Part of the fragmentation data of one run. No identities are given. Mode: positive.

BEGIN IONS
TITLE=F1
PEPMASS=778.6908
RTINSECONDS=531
88.114 38
519.439 2
521.457 4
547.474 4
549.487 5
575.503 14
743.623 2
761.631 2
778.689 100
END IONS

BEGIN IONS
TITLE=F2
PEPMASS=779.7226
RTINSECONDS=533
88.114 100
89.118 14
221.049 9
467.411 6
468.414 5
473.323 11
496.454 6
505.383 6
506.392 5
521.459 9
522.455 10
522.482 5
547.467 10
549.489 11
550.494 23
575.500 28
576.505 58
577.517 7
577.538 5
578.528 24
744.630 22
762.615 15
END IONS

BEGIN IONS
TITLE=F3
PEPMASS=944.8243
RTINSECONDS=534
74.097 1
88.113 1
102.129 3
289.215 1
535.397 4
545.416 1
575.505 1
577.517 3
601.517 1
603.540 6
617.482 1
627.493 5
645.482 2
645.504 4
653.478 2
671.498 1
773.632 1
827.673 1
834.698 1
881.745 1
893.764 1
909.751 18
927.761 12
944.814 100
END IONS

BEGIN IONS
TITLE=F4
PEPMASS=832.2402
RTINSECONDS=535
147.067 1
207.033 1
221.084 5
266.998 2
281.051 10
326.967 1
341.018 5
355.070 30
400.986 2
415.037 4
429.088 5
503.105 5
577.126 2
832.240 100
END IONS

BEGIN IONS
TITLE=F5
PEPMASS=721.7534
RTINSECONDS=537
88.114 36
338.271 2
423.382 4
424.385 2
447.353 2
448.352 2
580.536 2
616.638 4
634.648 15
686.617 10
704.630 3
721.752 100
END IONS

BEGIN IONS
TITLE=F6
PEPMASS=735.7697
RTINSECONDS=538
412.350 8
435.348 36
436.349 57
437.362 49
438.365 81
439.378 14
440.380 24
461.360 43
462.365 80
463.379 20
464.382 37
489.397 9
490.395 17
517.425 9
518.427 18
520.444 19
522.456 8
547.475 14
548.474 40
549.487 18
550.491 75
574.492 28
575.500 11
576.506 46
601.516 17
602.518 100
630.555 16
718.606 34
END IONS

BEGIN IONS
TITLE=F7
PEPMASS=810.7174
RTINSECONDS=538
313.274 5
339.289 3
489.392 4
491.406 3
493.422 3
495.439 12
519.438 6
521.455 3
523.470 35
537.449 57
549.488 12
551.500 14
565.480 38
577.518 57
593.512 8
793.633 2
793.689 9
810.712 100
END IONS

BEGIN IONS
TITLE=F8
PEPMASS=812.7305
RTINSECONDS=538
495.438 5
521.454 85
523.471 100
524.474 6
525.476 6
538.450 11
539.457 13
549.486 40
551.501 21
566.484 5
567.495 8
577.513 5
578.522 6
579.523 11
777.691 17
795.708 25
812.724 95
END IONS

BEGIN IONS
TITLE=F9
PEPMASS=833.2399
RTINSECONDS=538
147.064 1
207.031 1
221.083 4
266.994 2
281.048 6
282.048 3
295.099 1
341.015 4
342.020 1
355.074 14
356.069 8
415.033 2
416.036 2
429.083 3
430.085 2
503.110 2
504.113 2
521.460 4
533.432 2
549.470 2
559.427 1
573.489 2
575.502 5
600.527 1
815.655 2
815.680 2
816.229 3
833.235 100
END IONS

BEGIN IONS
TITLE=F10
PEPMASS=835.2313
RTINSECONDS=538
356.070 4
521.456 9
523.472 23
535.432 20
537.450 35
547.468 15
549.484 28
561.450 100
562.457 5
563.466 27
575.504 64
577.518 22
589.480 28
591.494 6
603.535 7
799.669 6
817.689 55
835.234 39
END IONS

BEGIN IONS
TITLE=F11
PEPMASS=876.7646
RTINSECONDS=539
549.487 5
559.472 8
561.487 11
563.501 6
573.484 9
575.498 11
577.515 21
585.486 13
587.500 8
599.499 8
603.454 4
603.533 11
841.723 100
859.707 7
876.758 95
END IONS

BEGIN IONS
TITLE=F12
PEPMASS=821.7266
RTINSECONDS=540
521.455 15
522.448 4
523.471 17
524.480 13
547.470 56
548.473 12
549.487 100
550.501 7
565.480 7
575.498 14
576.506 8
577.522 10
604.547 5
803.709 22
821.732 73
END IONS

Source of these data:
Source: Homo sapiens
Material: white adipose tissue
Treatment: vehicle control (untreated)
Method: positive ion mode
Dataset: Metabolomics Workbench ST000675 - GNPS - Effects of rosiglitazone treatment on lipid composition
